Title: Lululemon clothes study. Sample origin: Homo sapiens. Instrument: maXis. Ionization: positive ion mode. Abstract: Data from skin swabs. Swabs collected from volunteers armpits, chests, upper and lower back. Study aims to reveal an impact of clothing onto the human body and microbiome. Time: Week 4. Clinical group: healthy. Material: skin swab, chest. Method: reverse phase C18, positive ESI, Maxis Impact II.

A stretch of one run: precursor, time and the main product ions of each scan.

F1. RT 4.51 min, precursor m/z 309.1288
# Product m/z	int (%)
95.0854	16
99.0457	29
99.0837	17
113.0647	20
123.0330	13
153.1018	16
157.0947	18
189.1263	17
251.1760	16
257.1926	13
257.2149	15
260.1328	23
270.1334	14
273.1807	15
275.1606	13
278.1815	15
283.0990	13
293.1770	32
296.1566	14
298.1374	22
299.1389	16
309.1304	100

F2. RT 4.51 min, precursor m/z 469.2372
# Product m/z	int (%)
99.0445	9
203.0763	10
219.0674	10
229.0921	9
244.1248	12
246.1297	10
249.1759	10
265.1015	18
266.1006	16
289.1523	11
311.2137	9
317.0800	10
339.1025	11
347.0848	11
353.6865	12
361.1864	9
426.1574	10
432.2305	11
467.2295	10
467.2799	15
467.3173	11
469.2427	100

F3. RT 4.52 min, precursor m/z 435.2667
# Product m/z	int (%)
102.0900	6
138.0602	10
189.0961	7
233.0851	7
235.1297	8
245.1441	7
254.1389	9
258.1228	9
262.0958	7
265.1043	10
284.1588	7
287.1511	7
294.2132	7
304.1263	7
310.1992	7
313.1701	9
314.6662	7
327.6635	7
376.2885	8
397.2422	7
433.2499	13
435.2696	100

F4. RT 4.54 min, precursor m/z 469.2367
# Product m/z	int (%)
125.1005	75
133.0639	66
151.0734	100
165.0175	82
177.1223	82
179.1050	80
183.1332	80
227.0564	66
245.1219	70
265.1022	98
271.0931	73
289.1494	80
318.1701	86
319.1235	77
350.1567	73
387.2540	66
419.2264	75
423.2097	73
426.3185	77
433.3083	70
446.6668	68
467.2755	80

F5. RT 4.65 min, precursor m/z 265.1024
# Product m/z	int (%)
99.0404	6
133.1026	6
143.1058	6
154.0443	5
168.0366	4
187.0531	4
187.1130	6
196.0766	7
211.1231	4
215.1556	7
219.0907	7
219.1644	6
229.1581	6
240.2321	4
241.2301	4
243.0988	8
245.1057	3
246.1231	8
247.0832	4
249.2038	4
251.1947	7
265.1041	100

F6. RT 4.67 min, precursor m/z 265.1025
# Product m/z	int (%)
114.0670	6
131.0018	6
160.1192	7
161.9337	8
165.1348	4
166.8513	4
171.0654	5
185.1270	7
195.1409	5
201.1368	7
203.0704	3
207.1002	4
210.0510	5
217.0352	6
221.1531	4
223.1269	4
225.1483	5
227.1308	4
240.2290	4
247.1177	4
263.0798	5
265.1053	100

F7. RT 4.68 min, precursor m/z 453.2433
# Product m/z	int (%)
95.0892	18
135.0789	20
139.0517	23
146.0920	17
159.1128	20
170.1031	18
173.1188	23
182.0751	23
209.0939	18
227.1348	18
229.1432	19
240.2312	30
247.2023	24
253.1428	19
263.0863	17
328.1429	28
352.2159	19
403.2899	18
417.1119	21
433.2575	17
451.2665	47
453.2492	100

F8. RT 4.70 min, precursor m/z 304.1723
# Product m/z	int (%)
113.0602	100
113.0923	9
114.0613	13
131.0498	10
148.9871	7
163.1754	12
166.9878	6
179.0008	7
194.1935	7
199.1029	7
216.8828	7
228.0594	7
265.0703	8
265.0995	6
269.0668	7
270.0870	8
275.0351	6
277.2158	7
283.1292	10
287.1140	7
287.1537	7
288.1508	9

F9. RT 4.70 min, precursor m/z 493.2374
# Product m/z	int (%)
123.0838	18
140.1152	19
143.0774	21
149.0581	24
168.0833	28
195.0771	22
214.0910	23
231.0677	22
248.2713	20
249.1095	20
256.9978	24
291.1741	20
305.2095	22
315.1496	18
365.2170	18
367.2140	20
398.1596	19
418.2274	19
425.1878	20
459.1216	19
460.3086	24
493.2428	100

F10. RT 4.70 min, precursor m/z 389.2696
# Product m/z	int (%)
91.0530	32
112.0864	27
222.1168	33
232.0677	27
236.1293	31
240.2287	100
243.1550	28
254.2310	26
263.0801	28
270.1623	39
273.2611	30
283.0923	26
291.1707	26
295.1191	28
308.1647	30
328.0962	25
329.1721	26
335.1899	34
359.1644	26
373.2248	25
379.7020	25
387.3009	27

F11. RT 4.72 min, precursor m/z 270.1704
# Product m/z	int (%)
93.0726	28
129.0556	32
153.9924	26
159.0129	25
177.0132	18
180.0813	24
183.1731	36
187.0912	23
197.1713	21
209.1543	19
216.9412	24
223.1311	100
224.1423	27
235.0714	19
246.0481	20
249.1001	27
250.1037	30
251.1176	26
253.2187	28
254.2083	19
254.2592	25
260.1293	21

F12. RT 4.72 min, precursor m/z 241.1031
# Product m/z	int (%)
113.0608	32
113.0846	24
117.0828	18
150.0418	20
163.0404	20
182.1207	19
202.0415	24
210.9032	23
223.0911	12
225.1841	11
229.0767	22
230.0876	19
233.1122	23
234.1045	19
241.1038	100

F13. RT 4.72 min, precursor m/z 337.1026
# Product m/z	int (%)
99.0801	16
101.0582	21
109.0625	18
123.0394	21
148.1330	22
149.0944	24
168.0676	17
209.1139	16
227.1698	18
230.0453	20
240.2310	18
248.1173	20
275.0776	18
289.0944	22
291.1703	23
319.1112	18
328.1391	23
335.1345	18
335.1559	16
335.1813	41
335.2202	32
337.1039	100

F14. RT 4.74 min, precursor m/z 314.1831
# Product m/z	int (%)
95.0851	43
132.1004	38
133.0313	45
149.0611	65
182.0777	45
195.0962	48
211.0825	42
225.0854	42
225.1362	38
245.1461	40
250.2594	52
252.1645	43
257.1507	42
278.2463	40
279.2051	39
280.2621	100
285.1597	57
290.1313	49
295.1255	40
298.2707	45
299.1315	45
314.1840	86

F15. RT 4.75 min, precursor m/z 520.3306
# Product m/z	int (%)
191.1250	40
209.0764	45
240.2390	75
247.1332	39
262.1309	41
263.1346	42
274.1337	42
274.1865	39
291.1567	40
299.0626	43
311.1992	46
313.1813	51
320.1900	39
362.1403	39
378.1740	39
419.2700	41
501.3131	40
507.5012	52
516.5361	57
517.2911	47
518.3188	47
520.3367	100

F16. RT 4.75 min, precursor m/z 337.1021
# Product m/z	int (%)
87.0428	12
100.0756	11
124.1220	16
167.1085	12
173.1554	11
204.1160	15
211.0883	11
231.0381	13
235.0781	11
240.1332	13
240.2350	20
241.2393	12
275.1833	11
291.2111	12
295.1597	10
303.1611	14
306.1748	16
320.1900	13
328.1750	12
335.1838	20
335.2212	18
337.1043	100

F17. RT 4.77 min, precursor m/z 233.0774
# Product m/z	int (%)
130.0485	21
134.0140	27
135.0303	17
188.9317	21
197.0148	25
201.0973	23
206.0898	28
210.0712	31
233.0758	100

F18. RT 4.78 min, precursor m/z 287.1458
# Product m/z	int (%)
113.0591	100
113.0799	16
114.0612	34
209.1083	27
219.1822	21
223.1686	18
229.1914	19
235.0776	17
235.1926	19
240.2303	54
241.2379	21
242.2365	19
251.1869	17
253.1904	17
264.0886	20
266.1477	23
269.1581	21
271.1876	16
274.1043	17
276.9504	17
281.9641	26
285.2946	31

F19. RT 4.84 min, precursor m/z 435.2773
# Product m/z	int (%)
95.0518	24
107.0874	26
139.0515	22
141.1234	22
183.1352	25
219.2084	20
246.1198	21
247.1394	24
251.0777	20
255.2288	23
265.1077	27
280.1608	21
280.9280	28
287.1269	33
294.9886	24
305.2067	22
306.1852	21
311.1639	25
323.1508	27
417.2606	23
433.2517	79
435.2714	100

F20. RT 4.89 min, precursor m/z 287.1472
# Product m/z	int (%)
97.0646	29
113.0591	100
114.0642	18
155.0992	16
179.1499	17
183.1732	20
186.0848	25
202.9910	24
208.1390	15
215.1762	22
217.1702	18
226.2194	17
241.1436	18
242.2489	22
243.0920	22
251.2039	38
253.2158	20
255.2448	17
257.1158	25
271.1680	19
271.2237	23
285.3012	41

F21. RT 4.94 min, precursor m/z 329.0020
# Product m/z	int (%)
98.9856	60
116.0660	17
123.1164	100
134.0695	15
138.1305	16
173.0928	17
174.0689	20
174.9926	34
189.0442	17
207.0603	17
218.1135	20
227.1671	15
245.0780	18
248.1302	20
251.0013	15
252.9995	28
263.0608	15
291.1946	20
293.2097	15
311.1822	31
311.2349	16
327.2146	17

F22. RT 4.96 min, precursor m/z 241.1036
# Product m/z	int (%)
89.0799	10
113.0584	16
134.0072	22
137.9877	15
163.0736	23
205.1390	23
208.0644	10
223.0914	11
223.1628	10
229.0770	19
241.1028	100

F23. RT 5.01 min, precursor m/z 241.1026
# Product m/z	int (%)
113.0603	7
153.0646	7
156.1424	13
157.0695	19
168.0702	12
188.9234	7
210.1000	16
223.1676	15
225.1482	10
225.1811	9
241.1044	100

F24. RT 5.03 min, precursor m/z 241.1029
# Product m/z	int (%)
100.0477	22
113.0645	31
153.0718	19
164.0742	26
175.0656	22
187.0583	11
189.1669	31
194.1043	24
204.9304	26
216.9674	13
223.1712	21
225.1390	26
235.0620	24
241.1021	100

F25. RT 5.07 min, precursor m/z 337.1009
# Product m/z	int (%)
163.0026	10
166.0910	10
185.0948	10
195.1245	10
207.0346	12
211.0917	12
227.0202	12
230.8984	10
245.1561	12
276.9409	12
277.2293	10
286.1162	11
290.1931	12
291.2254	12
295.1878	10
297.1104	12
301.1748	17
316.3077	13
326.1767	12
335.1794	14
335.2121	21
337.1022	100

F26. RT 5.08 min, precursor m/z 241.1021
# Product m/z	int (%)
87.0802	15
97.0255	4
113.0598	26
115.9974	20
131.0841	13
131.9520	16
152.1227	15
161.0684	15
181.1228	13
183.0980	17
195.1384	10
203.0566	15
213.1598	19
223.1689	20
229.0712	22
237.0791	12
241.1026	100

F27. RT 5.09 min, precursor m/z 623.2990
# Product m/z	int (%)
171.1063	8
193.0494	8
203.1788	8
212.1087	8
231.1001	8
258.2640	8
265.1476	13
274.9364	10
275.1180	9
308.2072	8
383.1836	9
434.7936	10
435.1990	9
437.2170	13
467.3345	9
479.7021	8
603.3897	9
613.2525	8
620.3533	8
621.3198	10
621.4123	16
623.3078	100

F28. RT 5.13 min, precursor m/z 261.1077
# Product m/z	int (%)
113.0581	24
143.0013	21
153.0896	22
159.1157	19
177.0958	23
181.0157	10
187.1107	17
193.1019	23
202.1213	20
225.0413	17
227.0653	13
245.1187	14
245.1499	23
261.1098	100

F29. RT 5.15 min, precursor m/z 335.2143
# Product m/z	int (%)
121.1032	14
153.0917	14
173.1057	16
197.0678	16
201.0943	18
207.1259	15
207.1976	16
227.0587	14
236.0954	25
238.1408	13
245.0651	13
254.1196	26
255.1905	16
265.1381	18
290.2434	14
316.0733	16
317.2534	19
318.1337	23
326.1796	23
333.1654	18
333.2029	53
335.2166	100

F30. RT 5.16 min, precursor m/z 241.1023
# Product m/z	int (%)
99.0722	14
111.0703	17
113.0434	9
123.0836	13
126.1291	21
129.0466	14
135.1182	15
189.0987	19
195.1352	15
207.1087	9
222.1581	8
223.0882	17
231.0856	24
235.0897	19
237.0235	17
241.1038	100

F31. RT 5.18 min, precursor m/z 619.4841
# Product m/z	int (%)
152.0660	15
155.1090	17
172.0357	19
229.0617	15
231.1703	18
240.2303	100
241.2415	17
333.1982	17
356.8655	18
380.2653	43
403.1819	16
414.1926	18
437.1866	19
451.7094	17
542.3000	18
559.3189	17
578.3530	34
585.3231	23
593.2368	20
601.3159	21
617.3670	19
619.4922	67

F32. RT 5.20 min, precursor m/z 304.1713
# Product m/z	int (%)
84.0480	19
113.0597	100
114.0632	24
115.0638	14
155.1015	13
159.1227	19
184.1743	20
201.0011	16
243.1732	18
245.0744	12
249.2195	21
254.0623	14
267.2301	18
267.7776	20
271.1381	14
278.1678	9
281.0549	14
283.1019	9
285.1395	12
285.2370	13
287.1472	16

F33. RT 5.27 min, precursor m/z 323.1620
# Product m/z	int (%)
99.0447	25
117.0776	26
136.0484	27
158.0649	31
169.0842	24
176.0797	37
186.0961	26
193.2016	24
209.1059	26
229.0774	24
246.0925	24
253.0959	24
254.0885	25
255.0990	23
259.1658	23
269.2306	29
290.2680	29
298.1826	26
307.3512	24
321.1994	37
321.2350	25
323.1638	100

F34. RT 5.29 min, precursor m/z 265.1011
# Product m/z	int (%)
113.0689	87
159.0828	92
160.0236	15
163.1143	69
190.1354	72
198.9062	82
200.9308	97
203.1472	72
210.8774	51
218.0986	100
240.2261	44
246.1671	100
247.1500	59

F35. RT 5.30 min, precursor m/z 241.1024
# Product m/z	int (%)
97.1000	24
99.0425	21
125.0958	23
127.0703	20
143.1059	19
167.0470	5
177.0902	13
182.0726	17
197.1938	23
205.1903	15
221.0821	22
224.1545	12
225.1843	15
241.1046	100

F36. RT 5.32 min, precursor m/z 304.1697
# Product m/z	int (%)
113.0610	100
114.0686	16
141.0929	14
166.0807	12
182.0619	23
183.1437	17
193.0989	12
199.0271	12
211.1495	16
211.1697	15
223.1509	16
231.2070	12
233.0396	13
241.1531	15
259.2119	15
261.0362	15
263.0607	14
274.1309	16
285.2409	19
287.9549	12
293.7523	21
297.1514	16

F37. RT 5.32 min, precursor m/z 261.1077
# Product m/z	int (%)
95.0893	36
113.0603	24
141.1639	22
151.1468	21
191.0235	17
224.2083	16
243.1982	37
244.2027	17
246.1984	18
261.1116	100

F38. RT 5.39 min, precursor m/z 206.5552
# Product m/z	int (%)
105.0347	100
106.0352	6
106.0577	3
147.9807	3
160.9895	29
178.9996	16
180.0016	8
195.0498	11
195.9349	5
197.0115	18
197.0404	4
197.1187	3
197.8211	4
203.0255	6
204.0556	16

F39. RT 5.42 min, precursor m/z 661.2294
# Product m/z	int (%)
141.0906	5
149.0614	10
173.1322	5
190.0779	5
239.1319	18
240.1327	7
257.1399	21
275.1514	24
293.1593	11
334.0880	9
337.1046	10
347.1197	12
347.1800	11
349.1750	7
365.1324	33
366.1409	5
383.1426	18
401.1482	10
479.0813	5
553.2524	8
659.4224	5
661.2363	100

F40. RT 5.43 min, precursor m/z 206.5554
# Product m/z	int (%)
105.0136	15
105.0330	100
105.0591	13
106.0360	11
124.1199	11
160.9907	28
165.0069	13
179.0023	26
188.9509	10
195.0440	27
197.0118	60
197.0400	17
197.9972	8
198.0168	7
204.0568	17
204.9621	13

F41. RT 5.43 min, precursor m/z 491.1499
# Product m/z	int (%)
105.0314	11
149.0598	22
155.1066	7
160.9907	6
179.0004	13
180.0734	6
187.1186	9
201.1114	7
205.0961	8
237.1524	8
246.1389	7
267.1428	8
271.1877	7
276.1292	10
334.0963	100
335.0934	14
371.0880	9
389.0861	7
411.1506	8
463.2355	8
475.1045	22
489.2825	9

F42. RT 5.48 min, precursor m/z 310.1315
# Product m/z	int (%)
81.0697	14
98.1072	18
107.0792	12
119.0867	11
129.0964	17
142.9367	36
152.1150	18
183.1738	18
192.1368	14
205.1615	15
209.1024	14
237.1338	16
240.8838	12
241.2455	13
248.0890	13
250.1415	18
264.1176	12
290.1382	14
291.2009	15
293.2097	34
308.1748	14
310.1344	100

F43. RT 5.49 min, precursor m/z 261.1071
# Product m/z	int (%)
79.0491	14
100.0817	17
113.0540	11
114.0620	13
135.1298	15
141.1329	11
151.0754	11
161.1388	13
184.0825	15
184.1095	11
189.1123	12
196.0599	15
207.1459	11
209.1427	11
215.1439	15
227.1398	13
228.0651	11
235.0867	12
247.0832	15
249.1441	14
251.1410	13
261.1077	100

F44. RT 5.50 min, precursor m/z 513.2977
# Product m/z	int (%)
151.1123	12
167.1397	11
209.1603	11
211.0568	13
211.0964	11
227.1340	11
237.2384	18
261.1295	13
271.0468	11
311.1189	17
315.2245	16
337.0995	11
349.1916	12
371.1015	12
381.6953	15
416.6934	11
447.7316	12
467.2572	48
468.2633	53
510.8003	11
511.3428	11
513.3040	100

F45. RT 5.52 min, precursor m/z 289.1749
# Product m/z	int (%)
107.0361	32
109.1001	18
113.0626	33
114.0686	14
119.0891	25
139.0753	18
165.1171	21
175.1452	24
222.1288	32
231.1798	14
235.2137	19
245.1185	13
269.1094	16
275.1111	26
279.1524	15
287.1917	23
289.1771	100

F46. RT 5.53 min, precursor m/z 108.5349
# Product m/z	int (%)
89.5071	24
98.5132	100
99.5307	37
100.5146	31

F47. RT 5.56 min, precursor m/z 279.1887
# Product m/z	int (%)
99.0347	21
105.0286	16
109.1022	17
113.0563	17
161.1391	16
165.1248	21
219.1471	14
229.0440	19
235.1757	19
261.1747	10
262.1572	13
263.2094	11
263.2321	16
277.2127	19
279.1920	100

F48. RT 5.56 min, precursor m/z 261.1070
# Product m/z	int (%)
111.0789	16
147.1146	15
206.1272	11
220.0767	26
243.0961	10
243.2110	8
255.0860	14
261.1095	100

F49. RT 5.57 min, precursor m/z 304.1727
# Product m/z	int (%)
109.0981	16
113.0594	100
165.0967	33
181.0772	22
187.1324	20
205.0679	32
217.0150	17
239.1657	28
245.0687	22
249.1132	12
249.1415	16
261.1104	21
285.1805	14
285.2814	12
287.1545	16

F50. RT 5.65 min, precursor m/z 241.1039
# Product m/z	int (%)
139.1127	27
143.1058	24
183.1704	21
198.1933	15
223.0554	21
223.2071	25
241.1030	100

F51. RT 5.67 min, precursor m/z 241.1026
# Product m/z	int (%)
113.0562	18
119.0824	15
141.1141	19
181.1922	19
207.1346	19
222.9366	22
223.1686	12
241.1045	100

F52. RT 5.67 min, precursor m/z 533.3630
# Product m/z	int (%)
98.1073	6
135.1160	5
151.1098	6
206.0755	6
227.1279	9
233.0808	7
239.0587	6
246.1233	5
304.6959	7
312.2684	6
317.1721	8
331.1838	6
337.0993	8
370.2195	6
373.0835	6
449.2623	6
499.3185	6
529.3398	6
531.2919	13
531.3503	8
531.3654	6
533.3651	100

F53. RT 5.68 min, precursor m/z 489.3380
# Product m/z	int (%)
89.0648	9
97.0901	8
113.0604	8
145.0996	9
153.0549	9
219.0584	8
227.1267	9
231.1099	10
233.0789	8
235.2395	8
272.1526	11
279.1022	8
283.1826	9
289.1996	8
321.6709	10
360.2066	9
389.2372	8
451.3076	8
469.1779	11
486.3319	9
487.3209	9
489.3399	100

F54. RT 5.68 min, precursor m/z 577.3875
# Product m/z	int (%)
85.1122	10
121.0642	11
189.1097	12
213.1100	11
218.1662	12
265.1123	11
304.6750	11
312.0150	13
321.2317	11
329.0273	13
329.1213	19
337.1104	13
355.2648	11
364.2128	11
365.1385	11
409.2508	11
439.3558	13
444.7445	12
472.7780	10
534.1734	12
558.3850	10
577.3901	100

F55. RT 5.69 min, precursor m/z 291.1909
# Product m/z	int (%)
99.0820	6
100.1215	6
108.0892	6
121.1010	14
135.1112	6
141.0808	5
141.1044	9
149.1283	11
150.1320	5
151.1096	7
155.1163	6
163.1064	5
163.1471	7
175.1474	10
211.1288	6
231.2117	6
239.0419	5
249.0654	5
267.2531	7
270.1487	6
282.1410	8
291.1917	100

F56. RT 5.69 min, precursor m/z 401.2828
# Product m/z	int (%)
85.1047	11
145.0419	7
156.1100	7
157.0869	9
175.0736	7
184.0797	9
189.0876	7
218.0895	7
227.1486	7
232.0339	7
273.1487	9
282.2849	8
288.1503	8
292.2722	7
293.0661	7
296.2932	8
309.1648	7
359.2279	8
361.2161	8
370.1730	7
399.3258	9
401.2855	100

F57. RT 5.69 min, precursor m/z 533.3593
# Product m/z	int (%)
95.1027	92
113.0921	80
134.0900	97
141.0888	80
143.1057	100
171.1043	87
190.1132	74
193.0764	90
227.1306	74
230.9189	97
235.0316	97
271.0692	92
271.2102	74
310.6689	82
328.1966	82
386.1429	95
387.1493	74
447.0737	77
473.2236	87
476.2219	82
531.2582	85
531.3261	77

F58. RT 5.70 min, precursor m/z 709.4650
# Product m/z	int (%)
101.0802	9
185.0808	8
259.2093	8
281.1017	11
283.1052	9
327.8071	9
333.2015	9
357.1964	9
358.1681	10
367.1981	10
371.1776	9
411.2348	8
420.8168	11
421.3112	11
439.1674	8
521.2902	14
561.7776	10
668.1369	11
684.8671	9
706.3889	11
707.3956	11
709.4703	100

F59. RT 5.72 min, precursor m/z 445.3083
# Product m/z	int (%)
95.0882	9
124.0508	9
125.0955	9
135.1226	13
197.1067	9
212.0904	12
221.0786	10
229.1970	8
237.1151	8
240.1854	8
241.1400	8
257.1695	9
271.0821	10
313.1411	12
325.1836	8
327.1761	8
375.2476	8
397.1816	8
401.2457	9
437.1827	9
443.2394	15
445.3130	100

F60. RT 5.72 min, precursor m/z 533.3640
# Product m/z	int (%)
99.0799	6
107.0863	8
111.0848	5
137.0951	6
164.0487	6
221.1112	7
231.1336	6
233.0817	5
244.0806	7
253.2184	6
255.1201	8
270.9280	6
284.1883	6
289.1583	5
347.2137	6
365.1856	6
449.2867	6
492.5606	6
522.7594	8
530.2763	6
531.3437	8
533.3641	100

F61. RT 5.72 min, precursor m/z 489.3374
# Product m/z	int (%)
93.0667	8
99.0799	8
125.0577	7
141.1256	7
153.0890	7
185.0969	7
189.1238	7
219.1139	7
247.1266	7
249.2601	7
293.0760	8
303.1954	7
313.2045	13
321.1882	7
323.1541	7
420.1140	7
420.2406	6
439.2714	7
481.2672	8
487.2730	7
487.3380	8
489.3359	100

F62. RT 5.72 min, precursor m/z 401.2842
# Product m/z	int (%)
95.0851	11
97.0899	10
143.1365	15
177.1109	13
227.0584	10
251.1659	10
254.2112	10
275.7349	11
283.0916	10
291.2685	10
298.1263	10
309.1505	11
312.1375	10
336.0719	10
342.1964	11
361.1552	10
376.0736	10
377.2369	10
382.1496	10
382.6988	12
387.2783	15
401.2880	100

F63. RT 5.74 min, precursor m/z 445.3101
# Product m/z	int (%)
107.0875	10
173.0848	12
189.1645	12
202.1492	11
207.1060	10
209.1602	12
225.0438	11
235.0319	10
263.0832	11
267.1526	12
279.1588	13
301.1674	12
323.6885	10
365.1762	14
380.2904	15
381.2711	10
403.7021	11
405.0116	13
428.2317	11
443.2628	11
443.3254	12
445.3135	100
